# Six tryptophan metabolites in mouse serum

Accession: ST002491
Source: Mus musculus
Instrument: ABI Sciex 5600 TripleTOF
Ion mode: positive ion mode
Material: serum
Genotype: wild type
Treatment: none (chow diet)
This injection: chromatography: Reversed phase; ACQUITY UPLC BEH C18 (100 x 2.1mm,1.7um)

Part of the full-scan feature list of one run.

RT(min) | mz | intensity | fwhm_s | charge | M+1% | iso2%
9.97 | 369.3492 | 2.1e2 | 34 | - | - | -
9.97 | 122.0955 | 1.7e2 | 41 | - | - | -
9.97 | 56.0110 | 1.3e2 | 16 | - | - | -
10.02 | 518.2535 | 1.8e3 | 16 | - | - | -
10.02 | 568.1993 | 1.5e3 | 16 | - | - | -
10.02 | 441.2082 | 1.0e3 | 8 | - | - | -
10.02 | 460.2526 | 8.0e2 | 36 | - | - | -
10.02 | 570.2086 | 7.5e2 | 21 | - | - | -
10.02 | 307.1202 | 6.2e2 | 13 | - | - | -
10.02 | 304.6148 | 5.6e2 | 18 | - | - | -
10.02 | 549.3222 | 5.1e2 | 13 | - | - | -
10.02 | 534.2396 | 4.5e2 | 31 | - | - | -
10.02 | 275.0939 | 4.4e2 | 16 | - | - | -
10.02 | 284.1011 | 4.3e2 | 10 | - | - | -
10.02 | 265.1392 | 2.6e2 | 18 | - | - | -
10.06 | 683.4192 | 7.1e2 | 13 | - | - | -
10.06 | 353.2000 | 4.3e2 | 18 | - | - | -
10.06 | 289.1435 | 2.4e2 | 21 | - | - | -
10.10 | 972.0307 | 2.3e3 | 13 | 3 | 142 | -
10.10 | 971.9239 | 2.0e3 | 8 | 3 | 220 | -
10.10 | 211.1324 | 1.5e3 | 10 | - | - | -
10.10 | 233.1144 | 1.2e3 | 10 | - | - | -
10.10 | 971.8105 | 9.0e2 | 10 | - | - | -
10.10 | 946.7718 | 5.3e2 | 10 | - | - | -
10.10 | 381.1521 | 2.7e2 | 16 | - | - | -
10.15 | 929.8679 | 2.2e3 | 8 | - | - | -
10.15 | 846.2458 | 2.2e3 | 8 | - | - | -
10.15 | 981.8980 | 2.1e3 | 10 | - | - | -
10.15 | 981.5962 | 2.1e3 | 10 | - | - | -
10.15 | 775.5588 | 1.9e3 | 8 | - | - | -
10.15 | 981.9994 | 1.8e3 | 8 | - | - | -
10.15 | 845.4279 | 1.6e3 | 8 | - | - | -
10.15 | 383.2026 | 1.4e3 | 8 | - | - | -
10.15 | 932.7682 | 1.2e3 | 16 | - | - | -
10.15 | 932.1637 | 1.0e3 | 8 | 2 | 141 | -
10.15 | 932.8682 | 7.4e2 | 10 | - | - | -
10.15 | 935.6613 | 7.1e2 | 13 | - | - | -
10.15 | 848.0628 | 6.9e2 | 10 | - | - | -
10.15 | 986.5046 | 6.4e2 | 13 | - | - | -
10.15 | 932.9650 | 5.1e2 | 8 | - | - | -
10.15 | 984.1915 | 4.3e2 | 23 | - | - | -
10.15 | 980.2975 | 3.7e2 | 13 | - | - | -
10.15 | 988.5892 | 2.4e2 | 13 | - | - | -
10.19 | 727.4456 | 4.5e2 | 16 | - | - | -
10.19 | 341.1588 | 4.3e2 | 23 | - | - | -
10.19 | 849.3333 | 4.0e2 | 10 | - | - | -
10.19 | 255.1587 | 3.9e2 | 18 | - | - | -
10.19 | 414.0978 | 2.8e2 | 23 | - | - | -
10.19 | 124.9644 | 2.1e2 | 65 | - | - | -
10.19 | 83.9965 | 2.0e2 | 41 | - | - | -
10.23 | 314.2328 | 9.8e2 | 10 | - | - | -
10.23 | 273.1698 | 9.3e2 | 16 | - | - | -
10.23 | 297.1309 | 8.9e2 | 8 | - | - | -
10.23 | 934.1676 | 5.6e2 | 21 | - | - | -
10.23 | 934.2687 | 5.6e2 | 18 | 2 | 98 | -
10.23 | 223.1309 | 4.5e2 | 18 | - | - | -
10.23 | 934.0717 | 3.8e2 | 18 | 2 | 160 | -
10.28 | 521.3289 | 2.7e2 | 10 | - | - | -
10.28 | 397.2298 | 2.3e2 | 10 | - | - | -
10.32 | 361.1889 | 1.1e3 | 13 | - | - | -
10.32 | 60.0438 | 1.7e2 | 41 | - | - | -
10.36 | 311.1462 | 1.5e3 | 13 | - | - | -
10.36 | 236.1623 | 1.3e3 | 10 | - | - | -
10.36 | 214.1801 | 8.7e2 | 8 | - | - | -
10.40 | 993.2652 | 7.8e2 | 13 | 3 | 123 | -
10.40 | 993.4840 | 7.5e2 | 18 | - | - | -
10.40 | 978.4702 | 4.0e2 | 21 | 3 | 134 | -
10.40 | 978.3517 | 3.3e2 | 31 | 3 | 174 | -
10.45 | 976.2480 | 2.3e3 | 13 | 3 | 96 | -
10.45 | 875.8285 | 2.3e3 | 8 | - | - | -
10.45 | 875.5303 | 2.1e3 | 16 | - | - | -
10.45 | 972.4747 | 1.9e3 | 13 | 1 | 63 | -
10.45 | 873.1278 | 1.8e3 | 13 | 1 | 56 | -
10.45 | 988.3714 | 1.8e3 | 10 | - | - | -
10.45 | 988.2588 | 1.6e3 | 10 | 3 | 162 | -
10.45 | 874.0319 | 1.5e3 | 13 | - | - | -
10.45 | 988.7049 | 1.5e3 | 10 | - | - | -
10.45 | 967.4980 | 1.3e3 | 13 | - | - | -
10.45 | 972.3653 | 1.3e3 | 10 | - | - | -
10.45 | 988.1482 | 1.1e3 | 13 | 3 | 193 | -
10.45 | 876.1295 | 1.1e3 | 10 | - | - | -
10.45 | 977.8005 | 9.9e2 | 10 | 1 | 54 | -
10.45 | 877.9304 | 9.3e2 | 8 | - | - | -
10.45 | 989.0437 | 8.2e2 | 10 | - | - | -
10.45 | 877.8274 | 7.8e2 | 8 | - | - | -
10.45 | 877.6249 | 7.7e2 | 10 | - | - | -
10.45 | 978.5772 | 6.9e2 | 18 | 3 | 97 | -
10.45 | 982.5792 | 6.7e2 | 10 | - | - | -
10.45 | 969.2647 | 6.5e2 | 16 | - | - | -
10.45 | 981.1286 | 5.9e2 | 10 | 3 | 96 | -
10.45 | 978.1400 | 5.7e2 | 16 | - | - | -
10.45 | 876.2269 | 5.5e2 | 13 | - | - | -
10.45 | 967.0485 | 5.2e2 | 13 | - | - | -
10.45 | 980.1383 | 5.0e2 | 13 | - | - | -
10.45 | 960.5792 | 4.8e2 | 16 | - | - | -
10.45 | 879.4179 | 4.5e2 | 13 | - | - | -
10.45 | 980.6899 | 4.5e2 | 23 | - | - | -
10.45 | 983.0166 | 3.8e2 | 10 | - | - | -
10.45 | 991.5912 | 3.8e2 | 21 | - | - | -
10.45 | 993.0378 | 3.6e2 | 21 | 3 | 247 | -
10.45 | 986.1345 | 3.5e2 | 18 | - | - | -
10.45 | 990.6993 | 3.2e2 | 18 | - | - | -
10.45 | 979.6861 | 3.2e2 | 16 | - | - | -
10.45 | 983.9131 | 3.1e2 | 16 | - | - | -
10.45 | 992.0361 | 3.0e2 | 16 | - | - | -
10.49 | 956.5849 | 1.6e3 | 8 | - | - | -
10.49 | 974.6944 | 1.6e3 | 23 | 3 | 120 | -
10.49 | 935.5746 | 9.5e2 | 16 | - | - | -
10.49 | 967.2650 | 9.3e2 | 18 | 3 | 111 | -
10.49 | 935.6884 | 8.4e2 | 8 | - | - | -
10.49 | 253.1420 | 7.1e2 | 8 | - | - | -
10.49 | 455.2247 | 7.0e2 | 16 | - | - | -
10.49 | 958.6947 | 6.2e2 | 8 | - | - | -
10.49 | 960.6889 | 5.8e2 | 21 | - | - | -
10.49 | 877.5239 | 5.5e2 | 13 | 2 | 144 | -
10.49 | 879.3219 | 5.5e2 | 16 | - | - | -
10.49 | 979.5761 | 4.5e2 | 10 | 3 | 159 | -
10.49 | 961.0215 | 3.6e2 | 16 | - | - | -
10.49 | 986.0171 | 3.4e2 | 13 | - | - | -
10.49 | 990.4764 | 3.3e2 | 18 | - | - | -
10.49 | 996.1447 | 2.5e2 | 18 | - | - | -
10.53 | 369.1911 | 2.1e3 | 13 | - | - | -
10.53 | 877.4288 | 4.5e2 | 18 | - | - | -
10.53 | 989.0190 | 2.3e2 | 21 | - | - | -
10.58 | 986.4735 | 9.8e2 | 21 | - | - | -
10.58 | 974.2456 | 9.7e2 | 26 | 3 | 176 | -
10.58 | 986.3651 | 9.3e2 | 10 | - | - | -
10.58 | 973.4734 | 8.1e2 | 16 | - | - | -
10.58 | 986.8168 | 7.1e2 | 10 | - | - | -
10.58 | 986.7014 | 7.0e2 | 16 | - | - | -
10.58 | 974.1319 | 6.8e2 | 16 | 3 | 223 | -
10.58 | 986.2527 | 6.6e2 | 21 | - | - | -
10.58 | 986.9163 | 6.4e2 | 16 | - | - | -
10.58 | 877.2214 | 4.6e2 | 16 | - | - | -
10.58 | 991.7039 | 4.0e2 | 18 | - | - | -
10.62 | 871.5282 | 2.0e3 | 13 | - | - | -
10.62 | 971.3632 | 1.7e3 | 23 | - | - | -
10.62 | 968.0326 | 1.1e3 | 13 | - | - | -
10.62 | 974.3576 | 8.5e2 | 23 | - | - | -
10.66 | 239.1631 | 9.5e2 | 8 | - | - | -
10.71 | 313.1409 | 8.8e2 | 8 | - | - | -
10.75 | 496.2709 | 1.4e3 | 23 | - | - | -
10.75 | 497.2772 | 1.1e3 | 8 | - | - | -
10.75 | 353.2299 | 1.0e3 | 18 | - | - | -
10.75 | 546.3093 | 1.0e3 | 18 | - | - | -
10.75 | 999.5958 | 7.7e2 | 16 | - | - | -
10.75 | 130.9644 | 6.5e2 | 8 | - | - | -
10.75 | 279.6128 | 5.4e2 | 28 | - | - | -
10.75 | 653.4096 | 4.8e2 | 13 | - | - | -
10.79 | 325.1617 | 7.0e2 | 10 | - | - | -
10.79 | 478.2631 | 6.3e2 | 18 | - | - | -
10.84 | 415.2336 | 2.0e2 | 13 | - | - | -
10.88 | 565.9732 | 2.8e2 | 18 | - | - | -
10.92 | 419.2265 | 2.0e3 | 18 | - | - | -
10.92 | 427.1925 | 1.6e3 | 21 | - | - | -
10.92 | 213.1478 | 1.5e3 | 10 | - | - | -
10.92 | 301.2002 | 1.4e3 | 13 | - | - | -
10.92 | 982.4694 | 1.2e3 | 18 | - | - | -
10.92 | 520.2978 | 7.4e2 | 10 | - | - | -
10.92 | 436.2525 | 5.8e2 | 28 | - | - | -
10.92 | 450.2678 | 5.0e2 | 23 | - | - | -
10.92 | 527.2826 | 4.3e2 | 23 | - | - | -
10.92 | 439.1921 | 3.8e2 | 18 | - | - | -
10.92 | 741.4558 | 3.7e2 | 16 | - | - | -
10.92 | 523.8989 | 3.3e2 | 13 | - | - | -
10.92 | 344.1514 | 2.2e2 | 13 | - | - | -
10.97 | 533.7502 | 2.1e3 | 21 | 2 | 67 | -
10.97 | 811.3884 | 1.9e3 | 21 | 2 | 78 | -
10.97 | 785.9334 | 1.3e3 | 13 | - | - | -
10.97 | 613.2416 | 1.2e3 | 28 | - | - | -
10.97 | 281.1087 | 1.1e3 | 23 | 2 | 29 | -
10.97 | 615.2435 | 1.1e3 | 23 | 1 | 33 | -
10.97 | 537.2627 | 1.0e3 | 13 | - | - | -
10.97 | 792.9142 | 9.7e2 | 18 | 2 | 83 | -
10.97 | 504.7628 | 9.7e2 | 16 | - | - | -
10.97 | 468.5051 | 9.1e2 | 13 | - | - | -
10.97 | 564.9109 | 9.0e2 | 23 | - | - | -
10.97 | 545.0143 | 7.8e2 | 18 | - | - | -
10.97 | 278.6086 | 7.2e2 | 21 | - | - | -
10.97 | 803.3995 | 7.1e2 | 21 | 2 | 109 | -
10.97 | 546.2661 | 7.0e2 | 13 | - | - | -
10.97 | 518.2243 | 6.3e2 | 26 | - | - | -
10.97 | 281.1741 | 6.2e2 | 28 | - | - | -
10.97 | 826.8581 | 6.2e2 | 21 | 2 | 96 | -
10.97 | 607.4383 | 6.2e2 | 21 | - | - | -
10.97 | 554.7458 | 5.7e2 | 21 | - | - | -
10.97 | 546.7868 | 5.6e2 | 18 | - | - | -
10.97 | 559.3438 | 5.5e2 | 13 | - | - | -
10.97 | 343.2115 | 5.3e2 | 16 | - | - | -
10.97 | 814.8980 | 4.9e2 | 23 | 2 | 149 | -
10.97 | 553.2042 | 4.7e2 | 13 | - | - | -
10.97 | 460.8032 | 4.0e2 | 34 | - | - | -
10.97 | 285.6107 | 3.7e2 | 23 | - | - | -
10.97 | 820.8793 | 3.0e2 | 31 | 2 | 154 | -
10.97 | 830.4078 | 2.7e2 | 18 | - | - | -
10.97 | 277.1028 | 2.1e2 | 21 | - | - | -
11.01 | 561.2651 | 2.1e3 | 31 | 1 | 43 | -
11.01 | 551.1999 | 2.1e3 | 21 | - | - | -
11.01 | 572.2166 | 1.7e3 | 31 | - | - | -
11.01 | 535.2700 | 1.7e3 | 23 | 2 | 72 | -
